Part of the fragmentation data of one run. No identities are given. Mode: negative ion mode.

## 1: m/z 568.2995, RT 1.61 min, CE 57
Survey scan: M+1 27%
abundant (30-100%): 326.1699 292.8228 469.4223 290.8805 101.0471 81.9451

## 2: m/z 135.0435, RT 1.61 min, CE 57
abundant (30-100%): 108.0389 107.0355
less abundant (10-30%): 93.0279 108.0321 92.0244
low abundance (0-10%): 93.0216 66.0170 68.0245 65.0134 56.9946 122.1496

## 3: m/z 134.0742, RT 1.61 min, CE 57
abundant (30-100%): 107.0355
less abundant (10-30%): 92.0246
low abundance (0-10%): 65.0136 134.0745 68.0245

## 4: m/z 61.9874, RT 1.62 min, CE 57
abundant (30-100%): 61.9875
low abundance (0-10%): 53.1330 53.0881

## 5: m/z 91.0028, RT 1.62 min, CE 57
abundant (30-100%): 88.2990

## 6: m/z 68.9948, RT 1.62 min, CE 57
abundant (30-100%): 68.9948
low abundance (0-10%): 59.5085

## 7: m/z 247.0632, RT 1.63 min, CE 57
abundant (30-100%): 247.0628 83.0130
less abundant (10-30%): 145.0307 113.5111
low abundance (0-10%): 61.6460 150.2011 85.4734 54.2763 131.2006 58.4106 73.1304

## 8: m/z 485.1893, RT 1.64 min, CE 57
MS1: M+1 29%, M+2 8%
abundant (30-100%): 241.1190 197.1289
less abundant (10-30%): 258.9836
low abundance (0-10%): 332.3805 84.0165 225.8053

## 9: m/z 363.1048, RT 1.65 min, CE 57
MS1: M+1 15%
abundant (30-100%): 119.0342 59.0129
low abundance (0-10%): 320.0934 305.3327 243.0606 119.0631

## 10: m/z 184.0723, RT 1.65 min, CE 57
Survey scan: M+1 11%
abundant (30-100%): 184.0738 125.0348 123.0557 98.0238 141.0664 166.0614
less abundant (10-30%): 87.0553 140.0711 97.0396 85.0399 167.0461 96.0083

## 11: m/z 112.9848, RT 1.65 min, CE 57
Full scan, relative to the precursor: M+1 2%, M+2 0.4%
abundant (30-100%): 68.9949
low abundance (0-10%): 112.9847

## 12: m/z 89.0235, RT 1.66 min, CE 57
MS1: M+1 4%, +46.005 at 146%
abundant (30-100%): 89.0234
low abundance (0-10%): 77.7590

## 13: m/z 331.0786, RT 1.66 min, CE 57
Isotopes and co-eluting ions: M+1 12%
abundant (30-100%): 87.0079
low abundance (0-10%): 243.0622 288.9453 257.5539 148.2424

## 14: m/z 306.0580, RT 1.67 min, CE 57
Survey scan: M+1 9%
abundant (30-100%): 61.9874
low abundance (0-10%): 118.4697 59.4278 51.1916 72.0302 149.5359 79.9490 54.2044

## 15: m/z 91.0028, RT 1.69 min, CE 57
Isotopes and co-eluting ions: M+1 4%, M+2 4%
abundant (30-100%): 60.0102 84.8737 51.1441 65.8624

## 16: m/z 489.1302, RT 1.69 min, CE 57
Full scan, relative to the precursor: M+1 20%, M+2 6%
abundant (30-100%): 245.0599 403.4933 53.7459 69.0111 55.7779

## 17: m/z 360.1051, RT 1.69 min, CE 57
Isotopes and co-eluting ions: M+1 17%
abundant (30-100%): 116.0342
less abundant (10-30%): 210.6249
low abundance (0-10%): 97.7728 122.0484 125.5606 205.5932 60.9055

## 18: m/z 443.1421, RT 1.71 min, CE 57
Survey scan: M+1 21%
abundant (30-100%): 199.0722
less abundant (10-30%): 195.3338 118.4807 104.9453 83.4259

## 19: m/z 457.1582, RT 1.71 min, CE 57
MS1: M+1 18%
abundant (30-100%): 213.0877
less abundant (10-30%): 169.0975 104.9411 311.7289
low abundance (0-10%): 128.8418 109.9841 64.9834 206.7641

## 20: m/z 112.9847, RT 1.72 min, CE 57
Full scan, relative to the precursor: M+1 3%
abundant (30-100%): 68.9949
low abundance (0-10%): 112.9846

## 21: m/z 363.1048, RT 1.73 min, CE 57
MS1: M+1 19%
abundant (30-100%): 119.0342
less abundant (10-30%): 59.0128
low abundance (0-10%): 80.9640 133.8940 152.8184

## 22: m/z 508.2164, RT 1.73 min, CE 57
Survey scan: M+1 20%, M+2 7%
abundant (30-100%): 241.1200
less abundant (10-30%): 197.1293 307.7887 104.9421 62.0403

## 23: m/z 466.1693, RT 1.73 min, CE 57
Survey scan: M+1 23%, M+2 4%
abundant (30-100%): 199.0719
less abundant (10-30%): 155.0820
low abundance (0-10%): 104.8559 97.0396 278.8214 80.1105

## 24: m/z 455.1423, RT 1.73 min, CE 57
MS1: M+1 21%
abundant (30-100%): 211.0723
less abundant (10-30%): 167.0821
low abundance (0-10%): 211.0499 147.1406 452.0512

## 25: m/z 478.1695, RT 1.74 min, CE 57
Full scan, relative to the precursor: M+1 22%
abundant (30-100%): 211.0721
less abundant (10-30%): 167.0818
low abundance (0-10%): 449.4739 242.2568 74.8773 98.9862

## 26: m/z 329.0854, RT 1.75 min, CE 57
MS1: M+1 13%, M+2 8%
abundant (30-100%): 61.9875
low abundance (0-10%): 266.3421 285.1468 188.5448 102.5679 86.2177 73.2446 83.4463

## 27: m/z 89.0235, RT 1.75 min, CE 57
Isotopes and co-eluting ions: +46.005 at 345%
abundant (30-100%): 89.0235
less abundant (10-30%): 55.3459 63.8136 50.2235
low abundance (0-10%): 80.2911

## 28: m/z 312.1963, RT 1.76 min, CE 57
abundant (30-100%): 134.0465
low abundance (0-10%): 107.0353 266.0901

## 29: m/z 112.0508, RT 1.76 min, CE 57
abundant (30-100%): 112.0509
low abundance (0-10%): 95.2393 67.2381 92.7729 56.3903 79.6969 78.5438 55.0195 77.8123

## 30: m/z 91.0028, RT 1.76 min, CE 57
abundant (30-100%): 55.8609 57.6882 77.2875 75.4874 56.5721 60.7622 62.6616 54.4908

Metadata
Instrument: Thermo Q Exactive HF hybrid Orbitrap
Material: bacterial growth medium
Medium: Brain Heart Infusion
Dose: 20 µM
Run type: medium control
Sample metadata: chromatography: HILIC; ACQUITY UPLC BEH Amide (150 x 2.1mm,1.7um); sample source: bacterial growth media
Title: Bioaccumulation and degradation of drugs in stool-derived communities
